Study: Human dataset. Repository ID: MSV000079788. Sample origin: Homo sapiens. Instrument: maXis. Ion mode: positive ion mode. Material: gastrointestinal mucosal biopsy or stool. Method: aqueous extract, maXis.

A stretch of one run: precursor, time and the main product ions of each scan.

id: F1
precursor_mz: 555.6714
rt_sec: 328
m/z	INTENSITY
102.0686	28
111.0734	3
117.0923	3
124.0820	21
131.0721	5
133.0876	100
134.0911	5
144.0783	21
146.0953	19
155.1010	16
166.0921	9
168.1090	6
175.0986	5
177.1145	59
178.1176	6
188.1053	5
190.1214	3
199.0964	2
199.1286	3
221.1417	11
243.1241	2
265.1686	3
331.1757	3
349.1887	4
393.2133	5
437.2421	8
481.2693	6
525.2971	4
$$$$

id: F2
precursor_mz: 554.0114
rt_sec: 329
m/z	INTENSITY
102.0685	43
111.0739	3
113.0613	2
115.0767	4
117.0916	3
124.0822	33
131.0714	7
133.0877	100
134.0907	8
144.0778	14
146.0953	20
155.1009	19
166.0919	8
168.1082	8
175.0987	5
177.1142	57
178.1172	6
188.1057	3
190.1221	2
199.1279	5
221.1407	15
265.1686	4
349.1904	3
375.2047	2
393.2164	4
437.2427	4
481.2700	4
525.2969	4
$$$$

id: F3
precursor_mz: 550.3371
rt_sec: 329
m/z	INTENSITY
102.0687	40
111.0741	5
113.0610	2
117.0928	3
124.0823	33
131.0718	5
133.0878	100
134.0910	7
146.0954	18
155.1007	14
159.1035	2
168.1076	3
175.0983	4
177.1143	48
178.1175	4
199.1267	2
221.1415	5
$$$$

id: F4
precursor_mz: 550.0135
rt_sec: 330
m/z	INTENSITY
102.0694	45
111.0747	6
113.0608	4
115.0794	3
117.0925	4
124.0827	43
131.0737	4
133.0883	100
134.0905	6
146.0963	17
155.1014	19
159.1043	3
168.1119	3
175.1001	6
177.1148	44
178.1202	4
199.1290	2
221.1422	6
$$$$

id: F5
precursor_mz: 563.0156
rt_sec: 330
m/z	INTENSITY
102.0695	37
111.0747	3
117.0932	5
124.0823	31
131.0707	3
133.0885	100
134.0911	6
137.0645	3
144.0789	18
146.0966	19
152.0617	3
155.1013	18
159.1055	2
166.0928	8
168.1096	6
174.0755	3
175.0988	6
177.1153	55
178.1180	7
188.1070	5
196.0892	2
199.1299	2
210.1201	3
221.1423	10
265.1711	3
349.1909	2
435.2275	2
481.2719	4
$$$$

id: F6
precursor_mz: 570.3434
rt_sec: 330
m/z	INTENSITY
102.0691	29
111.0746	4
124.0829	27
131.0727	6
133.0885	100
134.0919	6
144.0792	32
146.0959	21
155.1011	18
166.0923	18
168.1097	6
175.0994	7
177.1153	77
178.1188	6
188.1063	7
199.1290	5
210.1202	3
221.1423	16
265.1704	5
305.1636	5
331.1789	3
349.1902	8
393.2162	9
437.2434	7
481.2701	7
525.2999	5
551.3115	3
$$$$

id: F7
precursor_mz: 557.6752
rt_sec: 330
m/z	INTENSITY
102.0689	38
110.0719	4
111.0747	6
117.0916	6
124.0822	28
132.0775	4
133.0882	100
134.0914	8
144.0792	30
146.0970	39
155.1012	20
159.1041	6
166.0915	10
168.1090	5
177.1156	59
178.1185	5
188.1063	5
190.1218	10
199.1259	6
221.1424	12
265.1718	5
287.1529	5
331.1812	8
349.1890	9
393.2149	5
437.2459	8
481.2698	11
525.3015	7
$$$$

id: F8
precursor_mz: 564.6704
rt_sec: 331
m/z	INTENSITY
102.0659	37
111.0711	5
115.0739	2
124.0783	33
131.0682	5
133.0840	100
134.0872	6
146.0915	16
155.0963	13
168.1039	4
175.0942	3
177.1093	40
178.1120	4
221.1362	6
$$$$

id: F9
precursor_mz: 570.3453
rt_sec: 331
m/z	INTENSITY
102.0660	32
111.0703	3
117.0886	3
124.0784	28
131.0677	4
133.0839	100
134.0868	6
144.0744	19
146.0910	20
155.0962	14
166.0868	11
168.1043	7
175.0935	4
177.1095	63
178.1120	5
188.0988	6
190.1167	3
221.1347	13
265.1601	4
287.1453	3
305.1537	3
331.1678	3
349.1775	4
393.2038	6
437.2300	6
481.2549	6
523.2623	3
525.2786	6
$$$$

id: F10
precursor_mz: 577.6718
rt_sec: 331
m/z	INTENSITY
102.0656	26
122.0618	5
124.0785	19
131.0656	5
133.0839	100
134.0863	5
137.0606	6
144.0746	37
146.0910	13
152.0557	5
155.0957	14
166.0874	23
168.1035	5
175.0928	6
177.1092	69
178.1133	8
188.0995	12
190.1167	4
196.0835	5
210.1116	6
221.1344	17
232.1261	4
265.1610	4
331.1690	4
349.1778	4
375.1934	4
393.2016	5
481.2546	4
$$$$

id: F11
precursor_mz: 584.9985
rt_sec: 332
m/z	INTENSITY
102.0659	24
124.0789	19
131.0668	7
133.0840	100
134.0876	8
144.0745	54
146.0907	19
155.0959	13
166.0874	42
168.1028	8
177.1097	84
178.1120	8
188.1003	19
210.1135	13
221.1345	28
232.1272	9
265.1612	7
287.1446	6
349.1787	7
375.1944	6
393.2046	6
437.2298	7
525.2812	7
569.3057	7
$$$$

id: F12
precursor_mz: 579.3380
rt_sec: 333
m/z	INTENSITY
102.0649	44
111.0695	6
113.0562	3
115.0711	2
117.0876	5
124.0771	28
131.0665	4
133.0824	100
134.0851	5
144.0729	3
146.0897	22
155.0942	19
159.0963	3
166.0855	3
168.1019	3
175.0916	4
177.1071	53
178.1097	3
221.1320	7
$$$$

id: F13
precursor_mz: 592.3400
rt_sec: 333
m/z	INTENSITY
102.0644	30
124.0770	20
131.0587	10
133.0822	100
134.0863	6
144.0723	61
146.0893	19
152.0549	7
155.0948	11
166.0847	40
168.1018	5
174.0668	6
175.0904	6
177.1072	80
178.1102	9
188.0975	18
196.0807	5
199.1190	7
210.1103	8
221.1322	23
232.1225	7
243.1155	6
331.1633	6
349.1743	7
393.1997	7
437.2239	8
481.2511	5
569.2983	6
$$$$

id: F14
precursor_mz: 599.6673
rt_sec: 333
m/z	INTENSITY
102.0645	13
124.0772	24
133.0822	100
134.0856	13
144.0729	83
146.0891	18
155.0951	14
166.0851	60
175.0901	7
177.1072	92
178.1109	11
188.0975	29
199.0886	10
210.1104	25
221.1318	33
232.1227	15
265.1575	8
287.1385	7
481.2493	7
525.2747	8
569.2985	7
$$$$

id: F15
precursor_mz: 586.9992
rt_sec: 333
m/z	INTENSITY
102.0646	29
111.0692	4
113.0562	4
117.0875	4
124.0768	32
131.0655	5
133.0823	100
134.0851	6
144.0725	25
146.0892	22
155.0943	18
166.0849	13
168.1026	7
175.0917	5
177.1070	72
178.1105	5
188.0970	5
190.1159	7
199.1214	5
221.1319	14
265.1555	4
349.1744	6
393.1993	5
419.2137	4
437.2282	7
481.2485	5
525.2755	5
569.3026	4
$$$$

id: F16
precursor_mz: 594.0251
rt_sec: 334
m/z	INTENSITY
102.0672	38
111.0718	4
113.0598	2
115.0749	3
117.0900	4
124.0802	26
131.0690	7
133.0856	100
134.0891	6
144.0758	9
146.0931	17
155.0982	16
159.1004	2
166.0883	6
168.1063	5
175.0955	5
177.1116	50
178.1146	4
199.1241	3
219.1222	2
221.1373	9
$$$$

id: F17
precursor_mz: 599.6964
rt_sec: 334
m/z	INTENSITY
102.0671	30
124.0802	29
131.0690	5
133.0854	100
134.0882	5
144.0763	30
146.0932	18
155.0982	13
166.0896	15
168.1064	7
175.0954	5
177.1116	59
178.1150	5
188.1026	7
190.1190	3
199.1241	3
210.1145	5
221.1382	14
265.1652	4
287.1453	3
305.1554	4
309.1880	3
349.1835	4
393.2076	6
437.2367	8
481.2624	5
525.2874	4
569.3143	5
$$$$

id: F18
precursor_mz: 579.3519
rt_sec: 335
m/z	INTENSITY
102.0666	53
111.0719	12
124.0795	51
131.0684	11
132.0767	7
133.0860	100
134.0891	7
142.0882	5
144.0783	5
146.0933	22
152.0565	6
155.0997	15
166.0896	5
168.1044	8
175.0949	11
177.1118	39
178.1126	7
183.0627	4
190.1195	9
199.1255	4
202.1227	5
221.1333	5
283.1797	4
294.6774	4
405.2072	4
465.1906	4
491.7552	4
577.3098	4
$$$$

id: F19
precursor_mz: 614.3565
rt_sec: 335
m/z	INTENSITY
102.0670	12
124.0802	12
133.0853	100
134.0887	7
144.0762	73
146.0930	8
155.0975	8
166.0896	54
177.1112	83
178.1151	8
188.1027	35
210.1151	18
221.1381	22
232.1294	13
254.1401	9
393.2067	7
435.2183	7
$$$$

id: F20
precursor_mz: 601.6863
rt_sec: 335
m/z	INTENSITY
102.0671	44
113.0595	3
117.0907	5
124.0801	37
131.0690	7
133.0853	100
134.0887	9
144.0760	22
146.0930	25
155.0980	13
159.1015	4
166.0898	14
168.1053	7
175.0952	5
177.1116	64
178.1149	7
188.1019	5
190.1195	4
199.0936	3
199.1242	6
221.1378	14
265.1623	4
349.1818	6
393.2065	6
437.2357	7
481.2613	6
525.2880	3
569.3135	4
$$$$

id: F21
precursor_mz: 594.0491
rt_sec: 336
m/z	INTENSITY
89.0622	3
102.0702	46
103.0727	3
111.0753	5
113.0625	4
115.0773	4
117.0939	5
124.0847	37
131.0741	7
133.0900	100
134.0932	8
144.0816	3
146.0982	18
155.1034	19
159.1050	3
168.1108	8
174.0787	2
175.1020	5
177.1173	44
178.1206	3
199.1308	4
221.1449	6
265.1734	2
$$$$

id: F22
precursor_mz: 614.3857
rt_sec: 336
m/z	INTENSITY
102.0703	34
111.0752	4
117.0942	8
124.0845	30
131.0738	6
133.0903	100
134.0940	6
144.0813	31
146.0982	18
155.1044	14
166.0953	18
168.1126	6
175.1018	6
177.1181	62
178.1208	7
188.1085	11
190.1255	4
199.1309	4
210.1231	4
221.1451	17
232.1372	4
265.1728	4
349.1952	4
393.2223	5
437.2486	5
481.2770	5
525.3054	5
569.3357	6
$$$$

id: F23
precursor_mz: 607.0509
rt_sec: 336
m/z	INTENSITY
102.0708	42
111.0756	5
113.0629	3
115.0793	3
117.0939	5
124.0848	33
131.0742	6
133.0904	100
134.0933	7
144.0811	8
146.0982	20
155.1035	21
159.1064	3
166.0942	3
168.1116	4
175.1014	5
177.1176	44
178.1214	4
199.1321	4
221.1447	7
265.1741	2
$$$$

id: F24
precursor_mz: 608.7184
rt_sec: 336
m/z	INTENSITY
102.0705	51
111.0769	6
113.0632	4
117.0945	4
124.0841	37
131.0748	5
133.0904	100
134.0934	7
144.0814	4
146.0982	22
155.1038	20
159.1061	3
166.0947	4
168.1127	5
175.1015	6
177.1180	47
178.1205	4
188.1077	2
199.1321	3
221.1451	9
265.1699	3
$$$$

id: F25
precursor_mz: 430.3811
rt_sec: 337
m/z	INTENSITY
72.8968	1
100.0883	2
105.0771	1
128.0842	30
129.0885	5
140.1228	3
145.1189	2
147.1341	1
154.1451	1
156.1199	2
158.1362	1
161.1504	10
162.1532	1
162.1797	1
162.9324	1
164.1273	1
182.1352	1
185.1534	1
187.1679	1
255.2404	5
271.2344	2
273.2508	8
380.4588	1
412.3704	3
413.3730	1
414.3622	2
428.3674	2
430.3798	100
$$$$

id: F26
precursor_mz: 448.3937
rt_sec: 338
m/z	INTENSITY
128.0851	17
161.1505	3
255.2393	2
273.2515	3
428.3649	4
430.3817	100
431.3843	24
432.3860	4
$$$$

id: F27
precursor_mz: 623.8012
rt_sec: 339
m/z	INTENSITY
102.0811	8
124.0975	6
133.1042	15
146.1139	3
155.1206	2
177.1364	7
394.0264	3
414.0355	2
416.0309	2
456.0517	2
476.0606	3
478.0577	5
540.0835	12
558.0950	4
622.1192	100
$$$$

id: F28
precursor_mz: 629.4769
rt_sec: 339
m/z	INTENSITY
102.0813	43
111.0889	4
113.0752	4
117.1048	5
124.0972	31
131.0871	7
133.1042	100
134.1067	6
144.0969	28
146.1140	23
155.1202	23
166.1125	26
168.1291	4
175.1200	8
177.1360	59
178.1407	5
188.1300	10
190.1470	5
199.1557	8
210.1445	6
221.1700	17
265.2014	7
309.2311	4
349.2289	6
393.2646	5
437.2973	6
481.3288	8
613.4280	4
$$$$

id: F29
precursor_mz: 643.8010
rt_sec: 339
m/z	INTENSITY
102.0813	31
113.0751	5
122.0801	5
124.0972	26
131.0884	7
133.1043	100
134.1079	8
144.0964	40
146.1137	23
155.1204	24
166.1122	32
168.1299	10
175.1200	8
177.1366	83
178.1390	7
188.1283	14
190.1452	6
199.1515	7
210.1449	14
221.1681	24
232.1620	5
309.2339	5
393.2620	6
437.2961	6
481.3290	6
525.3600	4
569.3942	4
613.4274	6
$$$$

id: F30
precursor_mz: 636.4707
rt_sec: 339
m/z	INTENSITY
102.0814	34
111.0878	5
113.0745	4
117.1059	6
124.0980	36
131.0867	8
133.1044	100
134.1082	6
142.1095	2
144.0971	10
146.1136	26
155.1204	23
159.1226	4
166.1122	7
168.1308	6
175.1199	6
177.1364	53
178.1399	5
188.1278	4
199.1516	5
219.1554	2
221.1690	10
265.2021	3
$$$$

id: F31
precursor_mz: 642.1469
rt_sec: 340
m/z	INTENSITY
102.0814	33
111.0880	4
113.0754	3
115.0911	3
117.1070	5
124.0978	43
131.0873	5
133.1043	100
134.1076	7
144.0965	14
146.1133	18
155.1200	20
159.1229	4
166.1122	8
168.1299	7
175.1209	7
177.1363	63
178.1404	5
188.1287	11
199.1520	7
210.1442	5
221.1683	16
265.2004	6
309.2331	3
349.2323	3
393.2646	4
437.2983	4
481.3307	3
$$$$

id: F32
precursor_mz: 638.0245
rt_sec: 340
m/z	INTENSITY
102.0624	51
111.0679	10
113.0542	5
115.0699	5
117.0857	5
124.0740	38
125.0760	3
129.0957	2
131.0629	5
133.0794	100
134.0829	7
144.0692	3
146.0863	23
155.0908	18
159.0943	4
168.0988	4
175.0877	8
177.1033	54
178.1074	5
199.1152	3
221.1281	11
283.1637	3
$$$$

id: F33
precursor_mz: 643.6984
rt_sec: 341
m/z	INTENSITY
102.0616	35
111.0665	8
113.0537	6
124.0752	38
129.0961	5
131.0609	6
133.0790	100
134.0809	8
144.0696	30
146.0872	27
155.0903	21
166.0811	17
168.0955	11
175.0885	9
177.1030	85
178.1061	6
188.0909	8
190.1096	8
199.1156	13
210.1057	7
221.1260	17
265.1486	6
393.1912	6
437.2146	5
481.2424	6
523.2492	6
525.2648	7
601.9985	6
$$$$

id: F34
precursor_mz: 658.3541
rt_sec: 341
m/z	INTENSITY
102.0624	24
113.0538	3
124.0741	25
131.0634	5
133.0793	100
134.0824	8
144.0690	38
146.0859	23
155.0909	22
166.0814	18
168.0981	8
175.0870	7
177.1033	67
178.1069	4
188.0938	10
190.1113	4
199.1140	6
210.1051	4
221.1280	20
232.1175	7
265.1515	7
309.1759	5
349.1667	3
393.1896	7
437.2158	5
481.2389	3
569.2881	5
613.3109	4
$$$$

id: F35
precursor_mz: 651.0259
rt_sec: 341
m/z	INTENSITY
89.0549	3
102.0622	42
110.0658	2
111.0661	5
115.0716	3
117.0853	7
124.0746	39
129.0965	3
131.0639	4
133.0795	100
134.0834	4
144.0694	12
146.0867	25
155.0916	20
159.0916	3
166.0810	8
168.0993	7
175.0869	8
177.1037	62
178.1064	6
188.0923	5
199.1160	8
219.1139	2
221.1265	12
232.1183	2
243.1391	2
265.1506	4
283.1614	2
$$$$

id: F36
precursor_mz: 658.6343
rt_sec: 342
m/z	INTENSITY
102.0506	34
111.0535	5
117.0704	6
124.0607	37
129.0824	6
131.0485	10
133.0642	100
134.0663	12
144.0529	27
146.0698	16
155.0746	20
166.0625	17
168.0807	10
175.0672	9
177.0830	72
178.0863	10
188.0729	9
190.0900	4
199.0937	6
210.0840	4
221.1016	18
258.0683	5
349.1304	5
393.1479	8
437.1659	5
481.1855	5
525.2056	4
613.2512	4
$$$$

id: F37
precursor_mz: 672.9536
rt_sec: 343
m/z	INTENSITY
102.0508	33
117.0717	4
124.0602	25
131.0484	4
133.0643	100
134.0672	6
144.0532	39
146.0700	17
155.0737	18
166.0629	23
168.0792	8
175.0683	9
177.0836	69
178.0867	7
188.0726	11
199.0616	3
199.0936	7
210.0819	10
219.0902	5
221.1026	19
232.0918	5
243.0780	5
349.1272	4
393.1471	4
437.1632	6
481.1862	5
525.2075	4
657.2623	5
$$$$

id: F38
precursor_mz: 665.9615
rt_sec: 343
m/z	INTENSITY
102.0507	38
111.0552	3
115.0573	4
117.0714	5
120.0604	2
124.0604	30
129.0803	2
131.0473	4
133.0647	100
134.0678	8
144.0536	9
146.0703	19
155.0736	23
159.0721	3
166.0629	6
168.0788	5
175.0674	7
177.0838	54
178.0867	5
188.0707	3
199.0941	5
210.0818	3
219.0862	3
221.1019	10
265.1223	3
621.9241	4
$$$$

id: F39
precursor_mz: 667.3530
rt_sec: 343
m/z	INTENSITY
102.0591	40
110.0622	2
111.0632	4
113.0509	4
115.0660	3
117.0805	6
124.0703	24
131.0581	5
133.0753	100
134.0780	7
144.0645	5
146.0819	21
155.0865	20
159.0878	2
166.0744	5
168.0944	7
175.0810	4
177.0984	41
178.0999	4
199.1091	6
219.1048	3
221.1203	9
265.1451	3
283.1522	2
621.9820	7
$$$$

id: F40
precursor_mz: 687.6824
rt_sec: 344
m/z	INTENSITY
102.0590	24
110.0619	6
117.0818	6
124.0706	18
131.0581	5
133.0748	100
134.0776	7
144.0650	53
146.0816	13
155.0862	14
166.0762	28
168.0911	9
175.0809	6
177.0979	68
178.1014	5
188.0881	21
190.1053	6
199.1082	5
210.0997	12
219.1039	4
221.1202	21
232.1109	9
265.1442	7
419.1912	5
437.2032	4
525.2462	6
613.2903	5
657.3143	5
$$$$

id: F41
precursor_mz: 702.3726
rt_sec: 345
m/z	INTENSITY
102.0620	19
124.0733	20
131.0617	5
133.0779	100
144.0684	62
146.0859	22
155.0897	18
166.0795	51
175.0853	11
177.1019	77
178.1045	7
188.0921	41
190.1081	6
199.1130	8
210.1035	20
221.1246	27
232.1152	9
254.1279	5
265.1490	7
287.1296	7
309.1700	5
331.1554	7
393.1836	5
481.2371	5
525.2589	5
569.2814	5
613.3036	5
657.3298	6
$$$$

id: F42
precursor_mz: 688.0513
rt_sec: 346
m/z	INTENSITY
102.0613	35
110.0627	8
113.0547	7
117.0846	12
124.0735	44
129.0949	12
133.0781	100
144.0675	19
146.0847	30
155.0895	17
166.0797	21
168.0958	8
173.0798	7
175.0862	15
177.1019	59
178.1060	7
181.0490	8
188.0905	12
199.1115	10
221.1251	16
222.1289	6
234.1021	6
265.1479	9
270.1264	9
309.1742	6
481.2341	6
507.2495	6
613.3034	9
$$$$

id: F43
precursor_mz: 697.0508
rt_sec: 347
m/z	INTENSITY
102.0608	49
103.0664	4
111.0665	6
113.0533	7
117.0822	8
124.0726	62
129.0924	6
131.0627	10
133.0780	100
134.0813	8
144.0675	11
146.0851	32
155.0900	35
156.0925	4
157.0724	4
164.0950	4
166.0796	6
168.0970	12
174.0617	3
175.0875	8
177.1015	47
178.1061	9
179.1188	3
188.0948	5
199.1145	7
219.1104	4
221.1232	9
393.1888	4
$$$$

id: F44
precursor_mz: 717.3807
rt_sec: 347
m/z	INTENSITY
102.0611	22
111.0661	5
124.0735	20
133.0778	100
134.0811	7
144.0680	56
146.0845	24
155.0898	15
166.0799	32
168.0960	8
175.0853	7
177.1008	71
178.1034	11
188.0916	22
190.1084	6
199.0831	6
199.1134	5
210.1025	17
221.1237	25
222.1265	5
232.1142	8
243.1367	5
254.1264	4
265.1464	8
287.1274	6
331.1516	4
393.1866	7
701.3556	4
$$$$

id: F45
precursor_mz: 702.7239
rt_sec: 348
m/z	INTENSITY
101.0628	13
102.0596	40
110.0639	13
111.0676	13
120.0726	36
124.0723	53
129.0923	33
131.0649	16
133.0779	99
134.0792	20
135.0797	13
136.0654	25
144.0662	24
146.0842	33
155.0903	26
166.0783	26
168.0952	18
173.1202	14
177.1017	100
178.1056	30
183.0974	13
188.0912	23
199.1118	24
221.1250	32
320.1134	13
326.1484	15
481.2370	17
657.3289	13
$$$$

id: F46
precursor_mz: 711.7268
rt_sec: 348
m/z	INTENSITY
102.0606	37
110.0653	8
111.0650	4
113.0525	9
115.0464	4
117.0842	7
124.0743	27
129.0938	15
131.0634	7
133.0778	100
134.0812	11
142.0820	5
144.0679	5
146.0855	18
155.0915	16
157.0784	5
157.0934	5
166.0777	4
168.0968	11
175.0848	4
177.1015	50
178.1049	7
190.1086	4
199.1138	5
221.1251	12
257.1044	4
265.1486	5
569.2928	4
$$$$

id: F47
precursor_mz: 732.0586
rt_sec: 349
m/z	INTENSITY
102.0610	20
111.0660	5
122.0572	5
124.0728	22
131.0613	6
133.0783	100
134.0810	7
136.0664	4
144.0679	35
146.0846	20
155.0892	20
166.0804	37
168.0959	8
175.0866	6
177.1016	64
178.1059	6
188.0908	20
199.1134	15
210.1031	11
221.1258	22
232.1160	9
243.1375	4
254.1268	7
265.1482	6
309.1729	6
375.1815	5
437.2109	5
463.2268	5
$$$$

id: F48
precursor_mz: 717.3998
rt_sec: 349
m/z	INTENSITY
102.0617	74
115.0706	14
117.0846	11
120.0732	26
124.0742	35
129.0948	19
131.0627	15
133.0770	100
144.0673	22
146.0884	28
149.0614	11
155.0905	30
164.0906	14
166.0809	25
168.0933	15
173.0817	12
177.1015	45
190.1085	14
197.1195	11
199.1134	14
221.1253	29
233.0510	11
260.0874	15
331.1463	11
437.2170	14
569.2816	12
586.2552	11
690.9979	11
$$$$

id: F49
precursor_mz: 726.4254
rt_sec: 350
m/z	INTENSITY
102.0656	34
111.0693	13
113.0575	7
115.0737	9
120.0770	10
124.0770	42
129.0993	25
131.0648	19
133.0824	100
134.0877	10
136.0694	6
144.0732	12
146.0903	35
155.0945	33
159.0948	6
166.0860	6
168.1030	8
175.0926	7
177.1070	78
188.0987	8
190.1165	6
199.1202	6
201.1166	11
212.1257	5
221.1321	10
226.1495	6
254.1333	6
284.1228	5
$$$$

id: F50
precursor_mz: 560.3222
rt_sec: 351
m/z	INTENSITY
102.0650	40
115.0717	3
117.0874	3
124.0773	36
131.0666	5
133.0824	100
134.0860	7
144.0733	15
146.0894	24
155.0945	15
166.0856	13
168.1023	10
175.0916	6
177.1073	52
178.1105	6
188.0988	4
190.1166	5
199.0889	3
199.1212	3
210.1074	4
221.1344	12
265.1585	3
309.1845	3
349.1737	3
393.1978	7
437.2251	6
481.2527	4
525.2758	4
$$$$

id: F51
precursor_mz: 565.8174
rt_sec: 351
m/z	INTENSITY
102.0650	40
117.0880	4
124.0770	38
131.0654	6
133.0824	100
134.0863	6
137.0587	6
138.0294	4
144.0731	26
146.0897	30
152.0550	8
155.0943	16
166.0852	15
168.1023	11
175.0901	7
177.1076	59
178.1083	6
188.0987	10
190.1150	7
196.0800	6
199.0877	5
210.1119	4
221.1325	12
243.1160	4
393.1998	5
437.2253	6
481.2528	6
525.2758	6
$$$$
